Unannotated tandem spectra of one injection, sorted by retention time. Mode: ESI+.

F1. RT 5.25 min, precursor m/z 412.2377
mz = [93.066, 101.062, 105.034, 119.084, 147.050, 149.060, 177.091, 178.095, 201.110, 203.112, 245.146, 263.119, 273.169, 377.197]
intensity = [6, 11, 25, 25, 7, 6, 100, 11, 13, 6, 6, 6, 28, 22]

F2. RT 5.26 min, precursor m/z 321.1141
mz = [115.051, 119.085, 122.105, 157.088, 159.090, 189.094, 232.275, 254.096, 259.176, 269.134, 281.112, 301.221, 319.193, 321.110]
intensity = [6, 6, 3, 4, 3, 3, 4, 4, 4, 3, 5, 5, 4, 100]

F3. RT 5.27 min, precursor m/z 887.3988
mz = [120.083, 219.116, 233.055, 275.268, 569.771, 610.338, 665.431, 844.344, 866.413, 867.412, 883.436, 884.432, 885.446, 887.386]
intensity = [1, 1, 2, 2, 1, 2, 2, 2, 2, 2, 4, 3, 2, 100]

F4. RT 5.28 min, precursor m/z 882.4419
mz = [111.041, 127.075, 137.054, 155.071, 173.081, 217.107, 309.124, 329.174, 389.179, 758.167, 865.408, 866.405, 867.402, 882.437]
intensity = [15, 9, 8, 60, 24, 29, 6, 7, 16, 7, 32, 11, 10, 100]

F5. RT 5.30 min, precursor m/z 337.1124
mz = [91.056, 106.067, 110.104, 141.075, 153.094, 163.106, 167.045, 167.107, 236.027, 247.168, 269.147, 303.958, 327.175, 335.219]
intensity = [10, 11, 11, 10, 12, 10, 13, 13, 12, 10, 12, 13, 10, 100]

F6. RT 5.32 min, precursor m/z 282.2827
mz = [107.085, 109.099, 121.105, 151.988, 179.110, 187.077, 196.045, 247.242, 249.185, 252.268, 263.207, 264.266, 271.173, 282.279]
intensity = [7, 3, 5, 3, 3, 4, 3, 4, 3, 16, 3, 12, 3, 100]

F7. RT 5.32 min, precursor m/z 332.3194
mz = [91.054, 105.036, 109.098, 149.060, 149.132, 155.106, 195.113, 268.312, 284.302, 296.293, 313.218, 314.303, 315.310, 332.316]
intensity = [8, 25, 10, 100, 18, 8, 9, 8, 11, 16, 20, 31, 17, 96]

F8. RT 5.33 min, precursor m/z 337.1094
mz = [105.036, 113.091, 123.047, 135.117, 137.136, 149.058, 195.091, 257.187, 275.126, 300.259, 319.222, 335.103, 335.217, 337.105]
intensity = [1, 1, 1, 1, 1, 1, 1, 1, 1, 1, 1, 1, 15, 100]

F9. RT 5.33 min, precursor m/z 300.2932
mz = [135.114, 157.088, 163.076, 177.090, 239.240, 252.268, 257.241, 264.269, 265.136, 278.186, 282.279, 283.283, 284.285, 300.297]
intensity = [3, 3, 5, 5, 3, 25, 5, 13, 3, 3, 100, 22, 7, 4]

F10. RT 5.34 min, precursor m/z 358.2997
mz = [104.071, 105.033, 105.075, 121.899, 122.080, 163.076, 205.149, 209.114, 238.054, 338.270, 340.283, 341.282, 343.217, 358.294]
intensity = [47, 23, 8, 5, 12, 62, 6, 8, 5, 8, 19, 7, 5, 100]

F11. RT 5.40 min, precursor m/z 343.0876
mz = [105.033, 106.036, 149.061, 161.083, 163.075, 164.077, 176.999, 194.971, 197.122, 239.009, 267.018, 283.030, 325.200, 343.083]
intensity = [65, 14, 50, 9, 100, 16, 11, 10, 14, 14, 11, 10, 10, 32]

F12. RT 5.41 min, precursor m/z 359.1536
mz = [105.034, 106.036, 107.073, 119.085, 149.060, 150.063, 163.076, 164.080, 195.140, 240.129, 319.176, 320.185, 322.242, 356.123]
intensity = [41, 5, 2, 3, 100, 9, 21, 5, 3, 2, 3, 3, 2, 3]

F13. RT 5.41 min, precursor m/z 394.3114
mz = [110.071, 111.075, 115.054, 156.077, 157.079, 169.120, 179.105, 182.995, 195.120, 283.812, 291.189, 333.169, 376.292, 394.306]
intensity = [48, 8, 5, 26, 7, 5, 5, 5, 5, 5, 5, 5, 12, 100]

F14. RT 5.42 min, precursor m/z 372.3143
mz = [105.032, 121.068, 123.118, 149.060, 196.901, 211.096, 211.229, 228.134, 231.095, 273.158, 315.149, 355.324, 370.276, 372.311]
intensity = [15, 8, 8, 24, 8, 8, 9, 9, 10, 13, 8, 8, 10, 100]

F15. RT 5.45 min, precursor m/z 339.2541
mz = [106.050, 337.105, 337.238, 339.250]
intensity = [2, 100, 3, 32]

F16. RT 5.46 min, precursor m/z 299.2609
mz = [123.121, 149.132, 163.073, 172.091, 179.143, 180.083, 229.107, 240.271, 254.276, 257.241, 263.239, 266.284, 281.244, 284.294]
intensity = [6, 9, 9, 6, 8, 6, 7, 7, 9, 8, 9, 10, 7, 100]

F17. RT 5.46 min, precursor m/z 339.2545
mz = [121.096, 337.105]
intensity = [2, 100]

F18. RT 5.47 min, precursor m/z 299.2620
mz = [139.140, 141.131, 144.133, 151.112, 156.063, 163.075, 171.101, 212.206, 257.243, 263.206, 266.277, 267.273, 284.293, 295.080]
intensity = [9, 10, 9, 9, 9, 9, 9, 10, 16, 10, 9, 9, 100, 9]

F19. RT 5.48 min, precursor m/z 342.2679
mz = [105.034, 106.050, 111.081, 117.970, 121.100, 123.116, 135.114, 163.075, 164.076, 219.210, 220.206, 237.219, 285.117, 324.249]
intensity = [30, 100, 10, 9, 27, 10, 12, 72, 11, 22, 10, 26, 9, 15]

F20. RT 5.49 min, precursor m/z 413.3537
mz = [103.932, 109.100, 120.954, 138.021, 207.102, 223.169, 242.213, 256.269, 284.043, 295.042, 295.227, 350.319, 370.192, 413.349]
intensity = [9, 9, 9, 17, 9, 9, 9, 11, 9, 9, 9, 10, 13, 100]

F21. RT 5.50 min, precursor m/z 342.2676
mz = [105.033, 106.050, 107.048, 111.081, 123.120, 141.124, 149.133, 163.076, 164.077, 219.214, 237.227, 296.251, 296.290, 309.222]
intensity = [36, 44, 9, 6, 7, 9, 8, 100, 11, 14, 6, 7, 10, 8]

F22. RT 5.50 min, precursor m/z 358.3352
mz = [105.034, 116.043, 147.118, 163.074, 164.080, 164.123, 175.107, 249.182, 295.202, 302.175, 322.309, 339.240, 340.317, 341.325]
intensity = [34, 7, 7, 100, 20, 8, 8, 7, 8, 7, 16, 8, 8, 9]

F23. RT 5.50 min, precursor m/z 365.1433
mz = [94.061, 136.924, 147.002, 153.005, 171.104, 243.102, 243.170, 263.239, 269.075, 303.192, 331.194, 341.122, 343.134, 359.141]
intensity = [72, 100, 90, 76, 90, 100, 97, 83, 83, 100, 83, 100, 76, 79]

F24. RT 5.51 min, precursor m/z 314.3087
mz = [105.032, 141.960, 149.059, 150.062, 175.149, 179.142, 249.220, 251.203, 261.222, 277.216, 285.133, 296.293, 297.296, 312.128]
intensity = [20, 4, 100, 11, 4, 4, 5, 5, 4, 6, 4, 43, 12, 4]

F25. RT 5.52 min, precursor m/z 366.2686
mz = [119.089, 170.083, 171.101, 177.090, 199.133, 243.160, 261.227, 295.094, 305.104, 314.225, 341.126, 347.130, 347.183, 348.252]
intensity = [20, 22, 25, 47, 21, 36, 23, 20, 20, 23, 35, 20, 35, 100]

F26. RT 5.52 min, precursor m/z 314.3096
mz = [105.033, 109.109, 131.075, 149.060, 221.180, 231.209, 249.222, 260.324, 277.215, 278.220, 296.234, 296.293, 297.295, 314.305]
intensity = [34, 5, 5, 100, 6, 5, 9, 5, 5, 6, 7, 18, 13, 7]

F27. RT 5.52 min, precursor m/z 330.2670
mz = [105.033, 106.051, 107.052, 109.099, 130.055, 149.060, 150.063, 173.141, 208.133, 251.198, 257.069, 293.205, 295.227, 330.269]
intensity = [23, 16, 4, 3, 4, 100, 4, 4, 4, 5, 4, 6, 6, 5]

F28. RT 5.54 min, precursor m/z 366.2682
mz = [91.056, 99.045, 106.038, 109.977, 127.000, 139.067, 147.118, 177.096, 231.134, 249.143, 305.111, 327.387, 348.253, 364.289]
intensity = [76, 65, 71, 74, 62, 68, 68, 68, 65, 76, 79, 74, 100, 68]

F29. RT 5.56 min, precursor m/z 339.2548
mz = [105.078, 145.104, 161.090, 179.140, 183.978, 259.184, 266.806, 277.215, 285.221, 293.167, 300.176, 337.105, 337.238, 339.251]
intensity = [3, 3, 4, 3, 3, 3, 3, 6, 3, 3, 6, 100, 6, 49]

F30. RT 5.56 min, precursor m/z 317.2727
mz = [105.033, 106.036, 111.117, 123.115, 133.102, 149.059, 150.062, 155.142, 161.135, 197.145, 221.186, 263.235, 299.256, 300.263]
intensity = [24, 8, 7, 7, 8, 100, 12, 13, 7, 7, 7, 7, 9, 8]

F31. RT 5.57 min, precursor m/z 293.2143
mz = [95.050, 107.088, 117.068, 125.097, 150.098, 163.109, 223.132, 231.177, 257.187, 259.205, 275.201, 276.201, 277.213, 293.211]
intensity = [10, 12, 9, 12, 9, 10, 23, 10, 9, 12, 35, 13, 13, 100]

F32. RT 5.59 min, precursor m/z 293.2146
mz = [108.056, 131.085, 145.101, 147.081, 151.112, 152.115, 177.125, 219.142, 223.132, 229.190, 257.192, 275.198, 291.191, 293.211]
intensity = [3, 3, 4, 4, 30, 5, 4, 3, 8, 4, 4, 7, 5, 100]

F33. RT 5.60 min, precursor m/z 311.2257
mz = [121.101, 135.083, 136.071, 149.136, 196.184, 256.136, 275.198, 277.220, 278.289, 293.211, 294.215, 295.226, 296.294, 300.171]
intensity = [8, 5, 5, 8, 9, 7, 11, 7, 5, 100, 22, 5, 22, 5]

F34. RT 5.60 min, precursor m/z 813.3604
mz = [129.067, 155.083, 182.107, 197.130, 251.182, 312.204, 355.197, 366.136, 368.190, 505.281, 562.844, 732.369, 809.383, 813.350]
intensity = [8, 8, 14, 21, 14, 10, 8, 8, 8, 9, 10, 17, 9, 100]

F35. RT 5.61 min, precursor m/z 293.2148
mz = [95.048, 99.082, 121.064, 141.092, 151.111, 152.113, 159.115, 177.128, 181.125, 181.157, 257.187, 275.204, 277.213, 291.194]
intensity = [16, 9, 17, 11, 100, 13, 14, 30, 12, 12, 10, 23, 11, 22]

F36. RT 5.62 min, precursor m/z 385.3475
mz = [181.061, 202.170, 215.125, 280.266, 297.256, 322.309, 324.304, 339.334, 343.693, 353.146, 360.250, 367.340, 383.265, 385.344]
intensity = [6, 6, 5, 6, 6, 28, 6, 7, 6, 5, 6, 6, 10, 100]

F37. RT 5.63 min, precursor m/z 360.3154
mz = [104.071, 105.033, 105.072, 122.080, 133.100, 163.076, 164.078, 225.194, 243.136, 251.246, 324.290, 326.226, 342.299, 360.312]
intensity = [20, 44, 6, 6, 5, 100, 14, 5, 5, 6, 6, 6, 8, 65]

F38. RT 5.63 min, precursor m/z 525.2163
mz = [105.068, 134.090, 167.104, 186.053, 192.125, 200.151, 227.166, 261.107, 291.202, 355.212, 392.182, 403.144, 455.360, 523.415]
intensity = [69, 64, 67, 69, 62, 64, 85, 100, 72, 79, 67, 67, 67, 69]

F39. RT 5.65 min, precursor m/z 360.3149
mz = [104.070, 105.034, 106.036, 122.081, 163.074, 164.080, 177.088, 241.184, 242.148, 243.134, 261.231, 279.217, 342.300, 360.311]
intensity = [53, 37, 8, 13, 100, 9, 5, 5, 8, 7, 5, 5, 11, 60]

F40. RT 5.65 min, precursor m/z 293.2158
mz = [98.093, 105.068, 121.099, 125.097, 141.100, 147.985, 165.126, 209.024, 211.142, 231.207, 259.213, 277.185, 290.805, 291.193]
intensity = [43, 48, 69, 45, 47, 47, 45, 41, 50, 41, 40, 64, 41, 100]

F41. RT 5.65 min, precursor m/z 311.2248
mz = [86.879, 119.081, 142.890, 153.093, 189.127, 193.145, 211.132, 211.171, 255.231, 275.202, 292.197, 293.210, 294.211, 295.131]
intensity = [6, 7, 7, 7, 7, 8, 12, 7, 8, 9, 7, 100, 20, 9]

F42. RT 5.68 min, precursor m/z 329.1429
mz = [105.032, 105.069, 106.049, 119.049, 120.053, 149.059, 150.059, 153.027, 163.076, 164.080, 261.132, 265.217, 277.224, 293.207]
intensity = [23, 8, 8, 22, 8, 100, 13, 8, 54, 14, 13, 8, 13, 21]

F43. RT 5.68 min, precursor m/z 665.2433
mz = [117.074, 144.994, 157.085, 203.053, 226.042, 233.120, 337.107, 338.110, 351.119, 352.123, 353.124, 389.195, 451.282, 632.329]
intensity = [5, 5, 6, 6, 6, 7, 32, 15, 100, 17, 9, 6, 6, 6]

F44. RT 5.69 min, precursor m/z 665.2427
mz = [119.050, 122.083, 137.060, 177.086, 200.981, 261.101, 291.179, 337.104, 338.107, 351.121, 352.124, 353.119, 415.293, 663.393]
intensity = [5, 6, 5, 5, 5, 5, 5, 57, 16, 100, 41, 9, 6, 6]

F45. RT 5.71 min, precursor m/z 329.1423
mz = [91.056, 105.033, 119.049, 120.049, 149.059, 163.075, 164.080, 176.005, 201.825, 215.198, 219.205, 257.183, 295.213, 327.251]
intensity = [7, 27, 41, 10, 100, 70, 7, 7, 14, 8, 7, 7, 8, 9]

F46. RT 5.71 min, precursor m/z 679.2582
mz = [138.906, 197.076, 201.029, 261.063, 336.170, 337.106, 338.114, 349.202, 351.120, 351.204, 352.123, 365.136, 366.140, 508.268]
intensity = [6, 7, 7, 7, 7, 25, 9, 7, 100, 8, 30, 57, 20, 7]

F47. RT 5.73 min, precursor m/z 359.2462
mz = [105.034, 162.885, 163.075, 164.081, 167.107, 177.088, 181.119, 189.122, 199.132, 217.147, 264.146, 278.156, 296.286, 357.159]
intensity = [34, 5, 100, 5, 6, 5, 5, 6, 14, 5, 5, 5, 6, 5]

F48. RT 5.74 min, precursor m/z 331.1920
mz = [93.072, 104.983, 105.033, 106.036, 149.060, 166.909, 233.225, 234.201, 234.222, 236.097, 293.202, 295.213, 310.710, 315.196]
intensity = [4, 4, 30, 5, 100, 4, 5, 4, 4, 4, 7, 5, 5, 5]

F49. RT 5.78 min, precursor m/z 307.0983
mz = [105.033, 107.084, 125.095, 153.090, 163.075, 164.076, 165.090, 171.101, 189.111, 245.190, 263.200, 291.195, 292.199, 307.094]
intensity = [9, 9, 6, 11, 53, 8, 14, 5, 8, 9, 11, 63, 12, 100]

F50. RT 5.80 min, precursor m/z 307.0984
mz = [105.034, 105.070, 123.045, 163.075, 164.079, 165.087, 177.131, 192.137, 245.185, 263.200, 289.190, 291.193, 292.201, 307.094]
intensity = [12, 5, 3, 66, 12, 4, 5, 3, 6, 5, 5, 22, 5, 100]

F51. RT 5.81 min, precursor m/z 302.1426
mz = [93.074, 105.033, 106.037, 125.132, 155.142, 163.075, 164.078, 165.084, 197.079, 217.972, 223.206, 245.196, 259.163, 263.856]
intensity = [2, 17, 4, 4, 2, 100, 12, 4, 2, 2, 2, 2, 3, 2]

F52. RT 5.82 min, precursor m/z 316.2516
mz = [85.010, 105.031, 106.045, 133.102, 135.080, 149.060, 150.063, 151.063, 183.100, 235.208, 283.224, 284.224, 294.203, 296.212]
intensity = [10, 34, 13, 11, 10, 100, 15, 10, 10, 10, 13, 11, 11, 11]

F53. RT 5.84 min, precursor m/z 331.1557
mz = [105.034, 122.015, 135.108, 149.060, 150.066, 155.108, 166.057, 183.143, 219.212, 223.217, 295.225, 311.317, 312.309, 313.196]
intensity = [25, 5, 6, 100, 16, 9, 6, 5, 5, 7, 10, 7, 6, 10]

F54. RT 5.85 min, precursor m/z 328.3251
mz = [143.082, 149.059, 159.968, 196.126, 239.231, 240.078, 250.191, 275.192, 293.306, 295.237, 307.993, 310.310, 311.315, 312.316]
intensity = [4, 21, 4, 4, 5, 4, 5, 4, 4, 5, 4, 100, 46, 6]

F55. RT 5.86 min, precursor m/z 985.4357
mz = [195.120, 303.211, 363.230, 423.262, 461.277, 543.303, 565.257, 806.370, 904.447, 944.001, 981.468, 982.474, 983.445, 985.425]
intensity = [15, 20, 12, 10, 11, 10, 10, 10, 10, 12, 16, 17, 12, 100]

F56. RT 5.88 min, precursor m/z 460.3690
mz = [104.021, 108.092, 139.046, 163.090, 186.199, 217.086, 236.150, 238.155, 262.105, 346.245, 358.182, 409.752, 442.344, 443.358]
intensity = [29, 33, 32, 36, 33, 36, 100, 30, 30, 34, 39, 32, 32, 51]

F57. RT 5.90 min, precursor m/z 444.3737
mz = [105.030, 160.984, 163.083, 166.088, 187.060, 207.168, 209.064, 247.243, 252.173, 257.152, 265.256, 280.089, 385.266, 441.167]
intensity = [44, 44, 46, 100, 46, 44, 46, 54, 54, 46, 48, 44, 44, 62]

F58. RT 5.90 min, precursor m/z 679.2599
mz = [141.113, 163.071, 235.114, 317.179, 333.162, 335.190, 337.104, 337.193, 338.107, 341.194, 357.301, 365.134, 366.136, 677.334]
intensity = [5, 10, 5, 13, 6, 14, 100, 6, 30, 5, 6, 83, 24, 10]

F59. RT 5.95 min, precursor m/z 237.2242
mz = [97.065, 105.033, 109.027, 122.114, 135.117, 137.130, 149.134, 163.076, 195.111, 213.077, 219.211, 220.216, 231.084, 237.222]
intensity = [14, 26, 11, 10, 31, 14, 15, 31, 13, 15, 57, 20, 12, 100]

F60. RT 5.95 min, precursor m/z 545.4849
mz = [121.100, 133.064, 149.131, 153.126, 199.174, 219.211, 220.217, 237.222, 255.231, 256.232, 257.231, 271.225, 507.497, 543.313]
intensity = [12, 9, 13, 8, 10, 14, 17, 56, 100, 26, 10, 8, 14, 10]

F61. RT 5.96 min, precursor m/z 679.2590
mz = [135.040, 158.910, 269.183, 337.103, 338.108, 365.136, 366.141, 367.136, 454.328, 467.308, 481.758, 579.352, 623.365, 677.424]
intensity = [8, 9, 9, 97, 26, 100, 30, 11, 11, 9, 8, 16, 8, 14]

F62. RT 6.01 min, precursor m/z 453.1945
mz = [98.058, 105.035, 114.091, 118.076, 121.069, 131.950, 146.095, 149.095, 183.113, 199.094, 296.078, 384.167, 389.721, 453.189]
intensity = [8, 12, 7, 7, 6, 7, 6, 6, 7, 7, 8, 7, 7, 100]

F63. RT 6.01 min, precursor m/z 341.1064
mz = [105.034, 109.001, 115.053, 159.108, 162.966, 163.075, 164.075, 244.133, 245.223, 295.726, 296.196, 298.220, 298.277, 339.109]
intensity = [41, 6, 6, 7, 7, 100, 10, 7, 7, 7, 7, 9, 11, 12]

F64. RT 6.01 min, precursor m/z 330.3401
mz = [105.033, 141.087, 149.060, 169.203, 204.012, 236.103, 253.215, 282.320, 294.321, 312.323, 313.084, 315.216, 317.706, 330.336]
intensity = [22, 11, 100, 8, 9, 8, 11, 8, 10, 62, 9, 8, 9, 29]

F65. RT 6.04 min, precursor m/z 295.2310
mz = [105.070, 107.085, 109.100, 121.101, 135.117, 149.131, 151.109, 161.131, 179.143, 180.145, 195.141, 235.170, 277.217, 278.217]
intensity = [11, 17, 10, 15, 50, 14, 13, 19, 89, 20, 11, 16, 100, 31]

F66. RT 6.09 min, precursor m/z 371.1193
mz = [105.034, 106.036, 163.076, 164.078, 164.996, 191.017, 293.029, 295.046, 309.096, 311.055, 313.059, 316.006, 369.113, 369.348]
intensity = [100, 10, 78, 24, 9, 6, 8, 6, 9, 7, 6, 6, 6, 8]

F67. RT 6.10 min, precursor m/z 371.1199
mz = [105.034, 106.038, 130.984, 163.074, 164.078, 172.065, 206.968, 234.983, 293.029, 309.095, 353.270, 368.138, 369.113, 369.139]
intensity = [67, 8, 6, 100, 9, 7, 9, 9, 7, 8, 8, 7, 7, 9]

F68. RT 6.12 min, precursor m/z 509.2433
mz = [105.033, 163.075, 178.999, 301.107, 319.037, 362.127, 363.130, 381.102, 382.104, 399.112, 400.111, 503.134, 504.132, 505.148]
intensity = [9, 11, 5, 7, 9, 100, 18, 11, 8, 7, 7, 21, 13, 6]

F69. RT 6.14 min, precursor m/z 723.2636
mz = [163.075, 362.131, 381.109, 382.112, 383.109, 384.105]
intensity = [3, 2, 100, 18, 11, 4]

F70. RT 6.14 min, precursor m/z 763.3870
mz = [146.982, 204.071, 221.049, 365.132, 418.297, 421.232, 422.230, 424.243, 435.089, 436.085, 437.081, 490.975, 594.312, 761.217]
intensity = [15, 6, 6, 19, 6, 100, 15, 5, 19, 7, 9, 6, 5, 6]

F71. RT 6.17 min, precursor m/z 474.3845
mz = [99.009, 125.134, 137.093, 236.148, 239.133, 261.166, 287.104, 326.159, 326.715, 393.157, 454.298, 456.362, 457.371, 474.378]
intensity = [2, 2, 2, 15, 2, 2, 3, 3, 2, 3, 2, 11, 3, 100]

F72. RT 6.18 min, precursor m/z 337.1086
mz = [98.107, 144.984, 191.154, 248.144, 256.107, 257.142, 273.120, 275.159, 283.106, 309.121, 314.151, 315.188, 335.219, 337.104]
intensity = [4, 4, 4, 4, 4, 4, 5, 4, 4, 3, 6, 4, 7, 100]

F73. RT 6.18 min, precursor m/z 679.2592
mz = [225.152, 337.103, 337.199, 337.226, 338.106, 359.207, 365.135, 366.137, 367.139, 381.260, 399.182, 439.305, 486.364, 677.424]
intensity = [6, 57, 4, 7, 9, 5, 100, 25, 4, 4, 4, 7, 4, 7]

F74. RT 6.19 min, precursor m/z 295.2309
mz = [133.101, 135.080, 135.114, 147.116, 151.111, 152.115, 153.091, 161.131, 163.146, 175.148, 241.196, 249.221, 277.216, 278.220]
intensity = [8, 8, 9, 10, 28, 8, 10, 10, 7, 7, 11, 10, 100, 21]

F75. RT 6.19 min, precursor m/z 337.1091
mz = [101.951, 191.154, 207.090, 207.128, 223.166, 253.080, 264.092, 279.231, 293.153, 303.231, 319.198, 320.182, 335.215, 337.105]
intensity = [5, 4, 5, 4, 3, 4, 4, 4, 3, 4, 5, 4, 8, 100]

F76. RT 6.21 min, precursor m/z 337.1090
mz = [93.070, 99.979, 105.070, 133.028, 135.117, 146.993, 159.080, 197.012, 208.222, 213.073, 247.196, 255.105, 319.186, 335.126]
intensity = [35, 33, 33, 32, 32, 30, 32, 30, 33, 32, 32, 30, 30, 100]

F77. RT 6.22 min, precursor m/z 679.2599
mz = [163.118, 194.120, 195.100, 335.130, 337.104, 337.199, 338.110, 365.135, 366.141, 367.140, 379.153, 411.658, 586.264, 676.428]
intensity = [3, 3, 3, 3, 34, 5, 9, 100, 28, 4, 4, 3, 3, 4]

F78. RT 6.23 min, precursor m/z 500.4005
mz = [103.074, 164.024, 219.130, 228.007, 236.149, 237.151, 262.237, 293.208, 309.180, 333.289, 357.114, 419.276, 482.381, 485.336]
intensity = [21, 25, 22, 23, 100, 29, 25, 22, 22, 23, 23, 28, 88, 23]

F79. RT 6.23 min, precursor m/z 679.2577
mz = [141.112, 189.918, 233.158, 243.162, 258.157, 337.105, 338.109, 339.110, 348.710, 365.136, 366.138, 367.141, 553.814, 677.390]
intensity = [4, 3, 4, 4, 3, 47, 13, 3, 4, 100, 25, 7, 3, 6]

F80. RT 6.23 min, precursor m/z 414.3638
mz = [121.077, 121.099, 155.110, 183.100, 207.108, 239.125, 295.230, 355.291, 356.296, 366.665, 371.172, 396.217, 397.316, 399.258]
intensity = [71, 61, 54, 61, 56, 56, 54, 100, 56, 66, 54, 63, 88, 54]

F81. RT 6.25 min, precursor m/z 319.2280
mz = [105.038, 121.107, 239.129, 257.140, 264.240, 268.146, 275.159, 278.139, 301.210, 302.137, 303.146, 303.232, 317.209, 319.224]
intensity = [2, 2, 4, 6, 2, 2, 3, 2, 3, 3, 2, 4, 10, 100]

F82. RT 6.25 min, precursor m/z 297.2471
mz = [109.101, 123.116, 147.116, 149.136, 165.128, 181.158, 243.209, 257.247, 261.219, 262.222, 275.152, 279.231, 280.235, 281.240]
intensity = [12, 12, 12, 11, 12, 17, 30, 13, 26, 14, 15, 100, 15, 12]

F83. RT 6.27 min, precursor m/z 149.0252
mz = [80.093, 93.035, 105.034, 106.030, 121.028, 122.033, 134.003, 149.024]
intensity = [1, 3, 2, 1, 16, 4, 1, 100]

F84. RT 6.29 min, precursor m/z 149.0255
mz = [93.031, 100.104, 105.032, 111.043, 115.049, 120.994, 121.028, 122.031, 123.030, 123.962, 149.024]
intensity = [1, 1, 2, 1, 1, 1, 21, 3, 1, 1, 100]

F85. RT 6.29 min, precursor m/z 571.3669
mz = [140.872, 149.024, 205.086, 206.089, 227.204, 278.972, 279.159, 280.161, 291.194, 293.206, 294.219, 301.141, 302.147, 437.224]
intensity = [7, 100, 62, 8, 22, 7, 98, 10, 9, 18, 11, 68, 12, 7]

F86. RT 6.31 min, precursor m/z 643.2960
mz = [186.952, 235.063, 301.134, 319.218, 320.278, 326.226, 349.231, 365.135, 366.139, 367.143, 369.167, 411.351, 640.384, 640.581]
intensity = [4, 4, 4, 6, 4, 4, 5, 100, 27, 11, 4, 4, 5, 4]

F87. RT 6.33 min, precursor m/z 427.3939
mz = [98.973, 235.133, 324.325, 325.329, 326.332, 379.299]
intensity = [2, 2, 100, 19, 4, 2]

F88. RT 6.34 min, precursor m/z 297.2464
mz = [95.085, 107.086, 109.102, 123.117, 125.096, 127.111, 135.115, 151.153, 153.123, 169.122, 233.227, 251.241, 277.218, 279.232]
intensity = [21, 16, 17, 14, 12, 26, 13, 12, 20, 61, 20, 12, 27, 100]

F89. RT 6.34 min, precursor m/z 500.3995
mz = [105.072, 192.067, 217.071, 236.148, 237.154, 245.138, 282.180, 342.047, 342.183, 419.237, 482.380, 484.386, 496.321, 500.395]
intensity = [9, 9, 8, 12, 8, 15, 8, 9, 8, 8, 8, 10, 8, 100]

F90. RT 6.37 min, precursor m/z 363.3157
mz = [105.035, 110.065, 133.088, 136.119, 151.097, 163.074, 164.078, 165.080, 173.144, 177.116, 178.114, 194.057, 281.238, 354.204]
intensity = [27, 15, 18, 15, 17, 100, 96, 15, 15, 18, 15, 15, 15, 17]

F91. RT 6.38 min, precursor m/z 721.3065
mz = [183.097, 201.111, 243.099, 359.218, 365.134, 366.141, 379.151, 380.152, 398.262, 541.349, 643.513, 705.469, 706.456, 706.492]
intensity = [9, 9, 9, 9, 62, 10, 100, 28, 9, 10, 9, 11, 10, 9]

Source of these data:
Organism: Homo sapiens
MS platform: maXis
Material: skin swab
Data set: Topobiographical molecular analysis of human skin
